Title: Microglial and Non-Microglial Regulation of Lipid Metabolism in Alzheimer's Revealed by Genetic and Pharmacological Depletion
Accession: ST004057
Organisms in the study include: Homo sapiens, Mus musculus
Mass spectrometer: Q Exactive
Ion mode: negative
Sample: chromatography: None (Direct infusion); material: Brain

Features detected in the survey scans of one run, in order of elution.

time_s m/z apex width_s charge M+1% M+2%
215 839.634 5.6e4 6 - - -
215 848.589 5.0e4 14 - - -
215 864.564 4.7e4 5 - - -
216 887.922 5.1e4 16 - - -
216 740.496 4.5e4 5 - - -
216 770.948 4.2e4 9 - - -
217 584.948 5.4e4 10 - - -
217 684.583 5.3e4 9 - - -
217 842.586 5.3e4 8 - - -
217 755.574 5.1e4 5 - - -
217 599.065 5.0e4 6 - - -
217 768.512 4.5e4 7 - - -
217 769.566 4.3e4 9 - - -
217 718.528 4.2e4 3 - - -
217 886.936 3.8e4 6 - - -
218 850.604 5.1e4 4 - - -
218 630.491 4.0e4 9 - - -
218 988.839 4.5e4 32 - - -
218 871.558 4.4e4 5 - - -
218 910.548 4.0e4 8 - - -
218 902.634 3.9e4 7 - - -
219 602.951 4.5e4 4 - - -
219 725.046 4.2e4 10 - - -
219 600.972 4.2e4 11 - - -
219 943.503 3.9e4 6 - - -
220 633.026 4.4e4 4 - - -
220 793.551 4.1e4 5 - - -
220 752.547 4.8e4 19 - - -
220 726.436 4.4e4 3 - - -
221 608.948 4.4e4 3 - - -
221 814.718 4.1e4 7 - - -
221 878.492 3.9e4 3 - - -
221 859.425 6.0e4 20 - - -
221 839.634 5.5e4 6 - - -
221 617.943 5.1e4 7 - - -
221 556.314 5.0e4 17 - - -
222 765.536 4.8e4 12 - - -
222 843.430 4.1e4 4 - - -
222 755.574 4.4e4 3 - - -
222 894.480 4.2e4 3 - - -
223 864.564 4.0e4 3 - - -
223 726.452 3.5e4 4 - - -
224 684.583 5.1e4 7 - - -
224 833.513 4.2e4 5 - - -
224 740.496 4.2e4 5 - - -
225 791.935 5.0e4 9 - - -
225 841.926 4.6e4 8 - - -
226 801.499 5.0e4 8 - - -
226 809.428 5.0e4 6 - - -
226 952.909 5.0e4 31 - - -
226 575.944 4.9e4 5 - - -
226 630.537 4.8e4 8 - - -
226 887.922 4.6e4 5 - - -
226 651.036 4.3e4 3 - - -
227 680.506 4.4e4 3 - - -
227 833.642 4.2e4 7 - - -
227 850.489 3.9e4 5 - - -
227 529.459 3.6e4 5 - - -
228 834.573 4.7e4 8 - - -
228 831.521 4.6e4 15 - - -
228 630.491 4.5e4 10 - - -
228 943.423 4.1e4 7 - - -
228 550.976 4.0e4 12 - - -
228 877.622 5.5e4 5 - - -
228 782.563 5.2e4 38 - - -
228 711.031 5.0e4 11 - - -
228 702.961 4.7e4 10 - - -
228 705.944 4.4e4 14 - - -
228 632.507 4.3e4 8 - - -
228 842.586 4.2e4 9 - - -
228 888.663 3.9e4 12 - - -
229 608.949 5.6e4 5 - - -
229 667.940 4.8e4 24 - - -
229 736.930 4.7e4 3 - - -
229 652.965 3.9e4 10 - - -
229 658.522 3.9e4 8 - - -
229 775.484 3.8e4 13 - - -
229 984.916 3.5e4 4 - - -
229 810.434 3.3e4 4 - - -
229 602.968 5.2e4 14 - - -
229 768.512 4.3e4 7 - - -
230 910.548 4.7e4 7 - - -
230 864.564 4.1e4 4 - - -
231 820.620 5.4e4 29 - - -
231 976.418 4.3e4 9 - - -
231 510.455 4.3e4 7 - - -
232 658.946 5.2e4 7 - - -
232 834.571 5.0e4 6 - - -
232 556.314 4.3e4 3 - - -
232 738.957 4.7e4 20 - - -
233 741.938 5.3e4 13 - - -
233 634.944 4.7e4 6 - - -
234 848.590 4.5e4 9 - - -
234 598.429 4.1e4 8 - - -
234 718.939 4.0e4 5 - - -
235 753.953 4.6e4 5 - - -
236 560.451 5.5e4 18 - - -
236 822.558 3.7e4 3 - - -
237 681.440 3.8e4 7 - - -
237 584.961 3.4e4 4 - - -
238 831.546 5.6e4 41 - - -
238 610.448 5.5e4 15 - - -
238 771.935 4.4e4 3 - - -
